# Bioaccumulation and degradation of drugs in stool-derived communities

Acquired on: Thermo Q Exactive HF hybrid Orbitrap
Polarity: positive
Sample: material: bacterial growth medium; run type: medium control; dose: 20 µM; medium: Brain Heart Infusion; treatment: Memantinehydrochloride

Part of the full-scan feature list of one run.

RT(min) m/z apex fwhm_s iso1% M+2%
0.94 175.1230 5.3e5 5 - -
0.94 270.0949 4.6e5 9 - -
0.94 164.0706 4.6e5 7 - -
0.95 116.0709 3.7e6 7 - -
0.95 124.0395 3.6e6 2 - -
0.95 516.1640 5.1e5 3 - -
0.95 501.1645 4.4e5 2 - -
0.96 226.0686 2.0e6 6 - -
0.96 483.2430 7.0e5 3 - -
0.96 265.1179 6.0e5 9 - -
0.96 285.0169 5.7e5 8 - -
0.96 182.0813 3.5e6 7 9 -
0.96 315.0639 1.3e6 4 - -
0.96 158.1176 1.1e6 20 - -
0.96 129.0660 9.6e5 7 - -
0.96 515.1803 9.0e5 4 24 -
0.96 202.1074 8.9e5 4 - -
0.96 493.1482 6.8e5 2 - -
0.96 258.0740 5.6e5 4 - -
0.96 146.0812 5.0e5 8 - -
0.96 162.0762 5.0e5 4 - -
0.97 204.1232 4.3e6 5 10 -
0.97 265.0006 9.4e5 4 - -
0.97 144.1020 8.3e5 15 - -
0.97 485.2767 6.5e5 7 - -
0.97 306.0272 5.6e5 3 - -
0.97 200.1394 4.9e5 8 - -
0.97 472.1386 3.7e5 2 - -
0.98 197.1285 2.6e6 11 - -
0.98 483.2932 7.4e5 6 - -
0.98 256.0099 5.0e5 5 - -
0.98 414.0960 1.2e6 5 20 -
0.98 133.0319 6.9e5 3 - -
0.98 371.0537 6.8e5 5 - -
0.98 100.0396 5.4e5 3 - -
0.99 190.1074 2.7e6 6 7 -
0.99 154.9903 2.1e6 7 - -
0.99 280.1060 1.9e6 10 - -
0.99 300.1919 1.4e6 8 - -
0.99 85.0401 1.4e6 6 - -
0.99 505.2747 9.9e5 7 - -
0.99 151.0424 8.7e5 3 - -
0.99 231.9904 8.4e5 6 - -
0.99 144.0656 8.0e5 8 - -
0.99 60.5369 7.9e5 9 - -
0.99 228.1236 6.6e5 8 - -
0.99 413.1121 6.2e5 4 - -
0.99 233.0591 5.8e5 6 - -
0.99 60.5378 5.7e5 9 - -
0.99 455.1228 5.6e5 6 - -
0.99 287.2078 5.5e5 8 - -
0.99 369.1655 3.5e5 8 - -
0.99 573.1881 3.4e5 5 - -
0.99 356.2181 3.6e6 7 26 -
0.99 213.9798 3.5e6 5 - -
0.99 257.1497 2.3e6 11 15 -
0.99 129.1024 2.3e6 6 - -
0.99 200.0918 1.3e6 9 - -
0.99 205.0643 1.1e6 8 - -
0.99 249.1235 9.5e5 8 - -
0.99 174.0762 7.9e5 6 - -
0.99 107.0607 6.0e5 6 - -
0.99 250.9673 5.3e5 5 - -
0.99 345.0382 5.1e5 5 - -
0.99 373.2448 4.6e5 8 - -
0.99 374.2287 3.9e5 19 - -
0.99 571.3451 3.9e5 5 - -
1.00 269.1497 8.4e5 9 - -
1.00 164.0741 4.1e5 4 - -
1.00 470.1700 4.0e5 4 - -
1.00 399.0674 4.0e5 4 - -
1.00 79.0095 3.9e5 2 - -
1.00 259.0021 3.4e5 6 - -
1.01 273.0169 4.6e5 7 - -
1.02 357.0381 1.8e6 5 18 -
1.02 265.1911 9.6e5 5 - -
1.02 386.0646 8.6e5 4 - -
1.02 268.1180 6.3e5 6 - -
1.02 173.0922 5.2e5 6 - -
1.02 144.1384 4.2e5 10 - -
1.02 169.0795 2.5e6 6 - -
1.02 433.2424 2.3e6 11 23 -
1.02 398.0647 1.5e6 5 - -
1.02 298.1162 1.5e6 6 14 -
1.02 224.1183 1.0e6 7 - -
1.02 291.9937 7.9e5 6 - -
1.02 274.1762 7.4e5 12 - -
1.02 243.1129 5.6e5 6 - -
1.02 378.2012 5.4e5 9 - -
1.02 312.1918 4.9e5 10 - -
1.02 338.3418 4.6e5 20 - -
1.02 449.2164 4.4e5 11 - -
1.02 362.1924 3.7e5 8 - -
1.02 372.0643 3.4e5 3 - -
1.02 198.1320 3.4e5 10 - -
1.03 140.0707 2.4e6 16 - -
1.03 212.1281 8.6e5 8 - -
1.03 223.1077 7.4e5 5 - -
1.03 413.2664 6.9e5 8 - -
1.03 257.0066 5.7e5 6 - -
1.03 74.0969 2.7e6 8 - -
1.03 352.1845 2.0e6 9 16 -
1.03 231.1340 1.8e6 10 - -
1.03 277.1184 1.7e6 4 26 -
1.03 259.1077 1.4e6 8 20 -
1.03 184.0970 1.3e6 4 - -
1.03 345.1658 1.1e6 7 - -
1.03 217.1183 8.5e5 8 - -
1.03 165.1023 5.9e5 20 - -
1.03 299.1603 4.7e5 6 - -
1.03 450.2404 4.4e5 6 - -
1.03 368.1586 4.2e5 8 - -
1.03 239.1007 4.1e5 6 - -
1.03 205.0973 4.1e5 4 - -
1.03 87.1002 4.0e5 13 - -
1.04 110.0203 3.8e6 2 - -
1.04 331.2061 2.2e6 10 - -
1.04 146.1176 2.2e6 4 - -
1.04 465.1067 7.1e5 3 - -
1.04 188.0918 6.7e5 6 - -
1.04 197.0380 4.9e5 6 - -
1.04 522.1644 4.8e5 4 - -
1.04 277.0855 4.5e5 5 - -
1.04 390.2023 3.8e5 9 - -
1.05 197.0923 3.3e6 7 11 -
1.05 139.0502 1.6e6 4 - -
1.05 154.0499 5.2e5 6 - -
1.05 183.0765 4.6e5 4 - -
1.05 465.2114 3.6e5 7 - -
1.05 245.1496 2.4e6 8 10 -
1.05 449.2372 1.7e6 8 - -
1.05 440.2143 1.5e6 5 24 -
1.05 289.1758 8.9e5 10 - -
1.05 228.0868 6.3e5 7 - -
1.05 473.2608 5.4e5 13 - -
1.05 241.1183 4.4e5 8 - -
1.06 128.1071 1.0e6 11 - -
1.06 236.1006 9.0e5 6 - -
1.06 158.1289 6.3e5 7 - -
1.06 494.1336 5.8e5 8 - -
1.06 141.0852 5.6e5 7 - -
1.06 359.0360 5.0e5 3 - -
1.06 228.0998 3.8e5 3 - -
1.06 787.1319 3.6e5 2 - -
1.07 322.0486 4.0e6 4 14 -
1.07 81.0175 4.0e6 3 - -
1.07 453.1982 3.7e6 3 26 -
1.07 507.1176 1.8e6 4 23 -
1.07 363.0751 1.0e6 4 16 26
1.07 229.0642 8.8e5 5 - -
1.07 222.0795 4.8e5 8 - -
1.07 127.0868 3.6e5 9 - -
1.07 79.0095 3.4e5 11 - -
1.08 186.1237 2.1e6 7 - -
1.08 541.1053 7.7e5 3 27 -
1.08 283.1291 5.5e5 6 - -
1.08 268.0728 5.3e5 5 - -
1.08 281.0221 4.8e5 4 - -
1.08 364.1850 4.7e5 9 - -
1.08 163.1230 3.2e6 8 - -
1.08 249.0846 1.3e6 4 - -
1.08 487.1859 3.4e5 3 - -
1.09 198.1238 3.6e6 7 - -
1.09 261.0905 3.0e6 5 15 -
1.09 356.0364 8.0e5 5 - -
1.09 509.1336 4.5e5 5 - -
1.09 648.3274 4.0e5 10 - -
1.09 281.1069 3.8e5 10 - -
1.09 185.0710 3.5e5 7 - -
1.09 472.1863 3.3e5 5 - -
1.10 229.1333 3.3e6 15 - -
1.10 438.1985 2.5e6 3 18 -
1.10 460.1803 6.6e5 3 - -
1.10 240.1344 5.8e5 8 - -
1.10 214.1074 5.8e5 9 - -
1.10 198.0874 5.8e5 6 - -
1.10 333.2022 4.7e5 10 - -
1.10 164.1264 4.4e5 6 - -
1.10 371.2290 3.7e5 12 - -
1.11 234.0850 3.5e6 6 9 -
1.11 84.0448 8.2e5 9 - -
1.11 232.0830 8.2e5 7 - -
1.11 492.1178 7.4e5 5 26 -
1.11 526.1053 6.7e5 4 41 -
1.11 258.1337 6.2e5 16 - -
1.11 279.0832 4.4e5 9 - -
1.11 199.1272 4.1e5 8 - -
1.11 250.0590 3.9e5 6 - -
1.12 138.0914 9.5e5 12 - -
1.12 355.1864 3.8e5 15 - -
1.12 81.0175 3.6e6 16 - -
1.12 152.0707 1.6e6 7 - -
1.12 324.0642 1.2e6 5 - -
1.12 209.1285 3.5e5 9 - -
1.13 158.0812 4.5e6 4 - -
1.13 153.0659 2.1e6 4 10 -
1.13 253.1180 9.4e5 13 - -
1.13 248.1132 7.3e5 11 - -
1.13 365.0907 3.7e5 6 - -
1.14 248.1008 1.8e6 8 - -
1.14 176.0917 1.2e6 4 - -
1.14 105.0661 7.9e5 6 - -
1.14 404.1541 4.8e5 4 - -
1.14 193.0585 1.0e6 4 - -
1.14 181.0795 7.6e5 9 - -
1.14 116.1072 7.2e5 6 - -
1.15 213.1002 6.7e5 7 - -
1.15 275.1602 5.5e5 15 - -
1.15 136.0428 5.2e5 6 - -
1.15 72.0449 4.3e5 7 - -
1.15 264.0746 3.8e5 7 - -
1.15 159.0846 3.5e5 5 - -
1.16 166.0975 3.5e6 15 - -
1.16 247.1111 3.1e6 10 - -
1.16 100.0396 1.6e6 7 - -
1.16 129.0660 1.3e6 6 - -
1.16 316.1867 1.2e6 22 - -
1.16 233.1131 1.1e6 12 - -
1.16 307.0489 1.0e6 6 - -
1.16 283.0514 9.9e5 6 - -
1.16 213.0872 8.3e5 5 - -
1.16 251.1755 7.3e5 9 - -
1.16 190.0975 5.0e5 9 - -
1.16 303.1484 4.7e5 5 - -
1.16 210.1238 4.4e5 3 - -
1.16 117.0661 4.3e5 6 - -
1.16 289.1548 4.0e5 14 - -
1.16 509.2121 3.9e5 6 - -
1.16 216.1215 3.8e5 6 - -
1.16 456.1912 3.3e5 6 - -
1.16 312.0277 1.2e6 6 - -
1.16 423.1987 8.5e5 5 26 -
1.16 477.1182 8.3e5 4 24 -
1.17 445.1805 3.8e5 5 - -
1.17 207.1492 3.7e5 16 - -
1.18 487.2303 5.1e5 6 - -
1.18 227.0850 3.9e5 9 - -
1.18 207.1241 6.6e5 26 - -
1.18 83.0608 6.3e5 31 - -
1.19 298.1162 4.1e6 8 - -
1.19 267.0775 3.9e6 7 12 -
1.19 215.1179 2.3e6 7 - -
1.19 290.1533 2.0e6 7 13 -
1.19 260.1057 1.7e6 8 12 19
1.19 156.1132 1.4e6 7 - -
1.19 250.1162 9.1e5 7 - -
1.19 61.2732 8.0e5 7 - -
1.19 311.0737 7.6e5 5 - -
1.19 435.2216 6.0e5 11 - -
1.19 397.2447 5.3e5 19 - -
1.19 61.2742 4.9e5 7 - -
1.19 281.1859 4.4e5 12 - -
1.19 328.9155 4.0e5 11 - -
1.20 111.0919 4.3e6 7 8 -
1.20 293.1132 2.8e6 6 - -
1.20 211.1077 2.0e6 11 - -
1.20 263.1239 1.5e6 12 - -
1.20 295.1111 6.7e5 8 - -
1.20 206.0562 6.5e5 6 - -
1.20 182.0924 4.1e5 5 - -
1.20 439.2553 3.9e5 7 - -
1.20 286.1762 3.5e5 12 - -
1.21 314.0901 8.5e5 8 21 -
1.22 323.1116 4.0e5 6 - -
1.22 145.0609 3.7e5 5 - -
1.22 573.2431 3.7e5 6 - -
1.22 214.1338 7.5e5 10 - -
1.22 222.0873 6.6e5 7 - -
1.22 376.0590 5.5e5 7 - -
1.22 321.1923 4.5e5 5 - -
1.23 86.0604 3.3e6 2 - -
1.23 139.1230 1.2e6 7 - -
1.23 446.1956 1.1e6 12 27 -
1.23 239.1390 7.5e5 9 - -
1.23 177.1386 5.9e5 8 - -
1.23 278.1863 5.3e5 8 - -
1.23 231.0798 5.0e5 8 - -
1.24 301.1295 4.8e6 9 16 -
1.24 127.0391 1.3e6 8 - -
1.24 299.1197 5.6e5 8 - -
1.24 69.0328 4.5e5 9 - -
1.25 424.2628 4.8e6 4 24 4
1.25 166.0863 3.5e6 14 - -
1.25 74.0969 2.9e6 9 - -
1.25 120.0809 2.3e6 11 11 -
1.25 69.0339 3.5e5 7 - -
1.25 95.0607 3.4e5 9 - -
1.25 169.0582 1.0e6 5 - -
1.25 242.0222 4.8e5 5 - -
1.25 405.2859 3.3e5 5 - -
1.26 207.1058 9.2e5 9 - -
1.26 410.3012 7.7e5 4 - -
1.27 260.1118 4.6e5 5 - -
1.27 421.3177 4.5e5 4 - -
1.27 407.3016 2.0e6 4 28 -
1.27 105.0701 9.2e5 3 - -
1.27 480.2967 5.8e5 4 40 -
1.27 163.1099 5.1e5 2 - -
1.27 167.0897 4.7e5 8 - -
1.28 468.2594 9.0e5 4 - -
1.28 163.1397 5.9e5 3 - -
1.29 180.1599 2.2e6 7 - -
1.29 195.1129 1.1e6 7 - -
1.29 93.0702 8.4e5 7 - -
1.29 140.0529 5.1e5 4 - -
1.29 427.2805 4.6e5 15 - -
1.29 167.0639 3.8e5 7 - -
1.29 180.1651 4.2e6 11 - -
1.29 180.2179 2.2e6 5 - -
1.29 181.1715 1.3e6 8 - -
1.29 521.3700 1.1e6 8 36 -
1.29 224.0917 6.2e5 7 - -
1.29 233.1285 4.0e5 9 - -
1.30 342.2025 4.1e6 18 20 -
1.30 132.0657 8.3e5 6 - -
1.30 344.0541 4.7e5 6 - -
1.30 227.0113 4.7e5 6 - -
1.31 144.0656 5.1e5 7 - -
1.32 223.1441 1.7e6 11 - -
1.33 159.0918 6.7e5 6 - -
1.33 168.0477 5.9e5 4 - -
1.33 159.0766 3.9e5 10 - -
1.33 121.0650 3.4e5 6 - -
1.33 197.1729 2.6e6 98 - -
1.33 241.1547 1.1e6 26 - -
1.33 125.1074 7.9e5 8 - -
1.33 184.0969 7.9e5 7 - -
1.33 251.1027 7.8e5 6 - -
1.33 495.3544 7.0e5 7 34 -
1.33 442.2732 6.0e5 6 - -
1.33 625.3626 5.7e5 10 - -
1.33 108.0811 3.4e5 7 - -
1.34 428.2587 9.9e5 8 - -
1.34 607.4255 6.5e5 11 34 -
1.34 181.1877 3.6e5 6 - -
1.35 86.0968 4.1e6 13 - -
1.35 181.1336 2.2e6 12 - -
1.35 180.1295 2.2e6 7 - -
1.35 201.1022 2.1e6 7 17 -
1.35 201.1232 1.5e6 8 - -
1.35 169.1335 8.3e5 9 - -
1.35 406.2700 6.1e5 6 - -
1.35 397.2446 5.3e5 8 - -
1.35 180.0882 4.3e5 9 - -
1.35 288.1957 4.2e5 4 - -
1.35 268.1446 3.9e5 7 - -
1.35 232.1191 3.9e5 18 - -
1.35 151.0966 3.9e5 11 - -
1.35 255.1340 3.4e5 9 - -
1.35 252.1092 2.8e6 7 11 -
1.35 171.1492 9.4e5 65 - -
1.36 161.0921 2.6e6 6 - -
1.36 190.1073 1.3e6 6 - -
1.36 105.0701 9.1e5 6 - -
1.36 197.0921 9.0e5 6 - -
1.36 136.0619 6.8e5 8 - -
1.36 257.1132 5.0e5 8 - -
1.36 119.0898 4.4e5 11 - -
1.37 576.4115 3.8e5 7 - -
1.37 322.0485 1.5e6 6 - -
1.37 172.0967 5.7e5 16 - -
1.37 249.0845 4.9e5 5 - -
1.37 253.1910 4.6e5 7 - -
1.37 363.0749 3.8e5 5 - -
1.38 507.1174 6.9e5 4 25 -
1.38 115.0869 6.4e5 7 - -
1.38 143.0815 4.7e5 7 - -
1.39 430.2659 4.2e5 14 - -
1.39 234.0849 3.0e6 8 - -
1.39 492.1178 8.7e5 4 38 -
1.39 263.1054 3.8e5 28 - -
1.40 435.2214 4.8e5 11 - -
1.41 180.1821 4.7e6 5 - -
1.41 180.1313 2.8e6 7 - -
1.41 180.1867 2.0e6 7 - -
1.41 606.4226 1.6e6 10 - -
1.41 193.1337 9.4e5 14 - -
1.41 163.1101 6.8e5 11 - -
1.41 273.1598 5.6e5 10 - -
1.41 430.2804 3.6e5 7 - -
1.41 316.1292 1.5e6 6 18 -
1.41 592.4069 1.2e6 9 41 -
1.41 246.1124 7.6e5 11 - -
1.41 250.0589 5.2e5 6 - -
1.41 383.2544 4.1e5 5 - -
1.41 196.1643 3.5e5 3 - -
1.41 163.1597 3.4e5 6 - -
1.42 180.1288 2.6e6 2 - -
1.42 180.1893 1.7e6 3 - -
1.42 181.1742 1.3e6 3 - -
1.42 142.0975 8.3e5 4 - -
1.42 95.0859 8.0e5 15 - -
1.42 214.1072 4.7e5 6 - -
1.42 180.8586 4.3e5 4 - -
1.43 248.1024 1.1e6 11 - -
1.43 180.8539 1.0e6 7 - -
1.43 179.4992 1.0e6 7 - -
1.43 132.0809 3.9e5 7 - -
1.44 181.1728 1.6e6 9 21 -
1.44 150.0913 7.9e5 15 - -
